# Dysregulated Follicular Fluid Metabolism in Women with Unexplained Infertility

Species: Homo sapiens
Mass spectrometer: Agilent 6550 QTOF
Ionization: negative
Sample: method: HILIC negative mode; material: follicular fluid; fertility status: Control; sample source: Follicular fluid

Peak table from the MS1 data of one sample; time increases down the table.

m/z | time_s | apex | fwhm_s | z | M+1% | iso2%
117.017 | 418 | 6.4e2 | 13 | - | - | -
261.814 | 418 | 4.8e2 | 12 | - | - | -
220.812 | 418 | 2.8e2 | 10 | - | - | -
220.984 | 419 | 4.2e2 | 32 | - | - | -
177.845 | 419 | 4.2e2 | 25 | - | - | -
162.019 | 420 | 7.5e2 | 89 | - | - | -
116.996 | 420 | 6.8e2 | 70 | - | - | -
258.817 | 422 | 4.5e2 | 26 | - | - | -
128.011 | 422 | 3.0e2 | 9 | - | - | -
166.923 | 426 | 3.9e2 | 8 | - | - | -
173.081 | 426 | 3.5e2 | 18 | - | - | -
217.849 | 427 | 8.7e2 | 72 | - | - | -
178.978 | 430 | 7.9e2 | 54 | - | - | -
283.264 | 431 | 6.9e2 | 48 | - | - | -
181.839 | 431 | 4.2e2 | 8 | - | - | -
146.939 | 431 | 3.5e2 | 10 | - | - | -
237.091 | 436 | 8.8e2 | 12 | - | - | -
172.991 | 436 | 4.2e2 | 18 | - | - | -
249.112 | 436 | 3.5e2 | 13 | - | - | -
202.802 | 437 | 6.1e2 | 44 | - | - | -
610.060 | 437 | 4.9e2 | 14 | - | - | -
133.013 | 438 | 6.9e2 | 19 | - | - | -
209.154 | 438 | 5.2e2 | 37 | - | - | -
168.991 | 438 | 4.7e2 | 9 | - | - | -
204.988 | 439 | 4.8e2 | 11 | - | - | -
116.996 | 441 | 4.9e2 | 6 | - | - | -
170.987 | 441 | 4.7e2 | 16 | - | - | -
167.014 | 441 | 3.7e2 | 8 | - | - | -
158.978 | 442 | 9.5e2 | 50 | - | - | -
293.114 | 442 | 7.8e2 | 9 | - | - | -
261.087 | 442 | 2.9e2 | 13 | - | - | -
128.037 | 442 | 2.9e2 | 12 | - | - | -
261.815 | 443 | 4.5e2 | 8 | - | - | -
309.171 | 443 | 4.4e2 | 14 | - | - | -
228.991 | 445 | 5.3e2 | 22 | - | - | -
230.988 | 445 | 3.3e2 | 15 | - | - | -
193.052 | 447 | 4.3e2 | 9 | - | - | -
253.141 | 448 | 4.6e2 | 11 | - | - | -
114.988 | 449 | 4.0e2 | 9 | - | - | -
343.994 | 450 | 1.1e3 | 194 | - | - | -
163.000 | 450 | 6.2e2 | 14 | - | - | -
146.988 | 450 | 3.5e2 | 6 | - | - | -
655.278 | 450 | 3.4e2 | 14 | - | - | -
276.990 | 451 | 3.1e2 | 11 | - | - | -
180.988 | 452 | 6.0e2 | 17 | - | - | -
293.175 | 454 | 9.8e2 | 62 | - | - | -
218.987 | 454 | 4.2e2 | 15 | - | - | -
175.828 | 454 | 4.1e2 | 15 | - | - | -
202.803 | 455 | 3.4e2 | 15 | - | - | -
162.017 | 457 | 5.4e2 | 11 | - | - | -
116.995 | 457 | 3.6e2 | 24 | - | - | -
300.990 | 459 | 3.4e2 | 8 | - | - | -
130.991 | 460 | 9.1e2 | 7 | - | - | -
187.097 | 460 | 6.6e2 | 35 | - | - | -
113.024 | 460 | 4.6e2 | 17 | - | - | -
171.020 | 461 | 5.4e2 | 64 | - | - | -
178.978 | 462 | 3.9e2 | 12 | - | - | -
203.799 | 465 | 8.2e2 | 13 | - | - | -
132.995 | 465 | 6.9e2 | 49 | - | - | -
233.082 | 465 | 4.7e2 | 41 | - | - | -
172.992 | 466 | 4.7e2 | 29 | - | - | -
175.828 | 466 | 4.5e2 | 16 | - | - | -
192.986 | 467 | 4.6e2 | 11 | - | - | -
220.844 | 467 | 4.1e2 | 11 | - | - | -
309.170 | 467 | 3.9e2 | 17 | - | - | -
291.011 | 467 | 3.1e2 | 13 | - | - | -
242.988 | 469 | 3.9e2 | 10 | - | - | -
121.030 | 469 | 3.8e2 | 10 | - | - | -
170.989 | 471 | 4.7e2 | 27 | - | - | -
179.840 | 472 | 9.2e2 | 98 | - | - | -
207.102 | 472 | 4.2e2 | 24 | - | - | -
254.988 | 472 | 3.5e2 | 16 | - | - | -
226.981 | 474 | 4.4e2 | 11 | - | - | -
202.802 | 474 | 3.0e2 | 12 | - | - | -
645.240 | 476 | 3.0e2 | 22 | - | - | -
181.836 | 477 | 8.5e2 | 82 | - | - | -
163.001 | 477 | 5.3e2 | 20 | - | - | -
169.013 | 477 | 3.4e2 | 14 | - | - | -
203.797 | 478 | 7.6e2 | 56 | - | - | -
251.093 | 478 | 4.2e2 | 14 | - | - | -
178.990 | 480 | 4.0e2 | 24 | - | - | -
128.009 | 480 | 3.7e2 | 17 | - | - | -
261.087 | 483 | 4.7e2 | 34 | - | - | -
222.121 | 483 | 3.3e2 | 19 | - | - | -
101.060 | 483 | 2.8e2 | 11 | - | - | -
116.992 | 484 | 3.6e2 | 16 | - | - | -
189.038 | 485 | 1.0e3 | 18 | - | - | -
130.058 | 485 | 6.6e2 | 44 | - | - | -
208.987 | 485 | 4.6e2 | 11 | - | - | -
166.995 | 485 | 3.6e2 | 17 | - | - | -
114.989 | 487 | 6.0e2 | 50 | - | - | -
172.990 | 489 | 5.5e2 | 15 | - | - | -
224.994 | 489 | 4.2e2 | 23 | - | - | -
220.845 | 490 | 4.1e2 | 37 | - | - | -
217.850 | 496 | 4.0e2 | 27 | - | - | -
165.837 | 496 | 3.8e2 | 35 | - | - | -
230.987 | 499 | 4.6e2 | 20 | - | - | -
173.035 | 501 | 7.2e2 | 25 | - | - | -
218.808 | 502 | 3.6e2 | 32 | - | - | -
228.989 | 502 | 3.6e2 | 16 | - | - | -
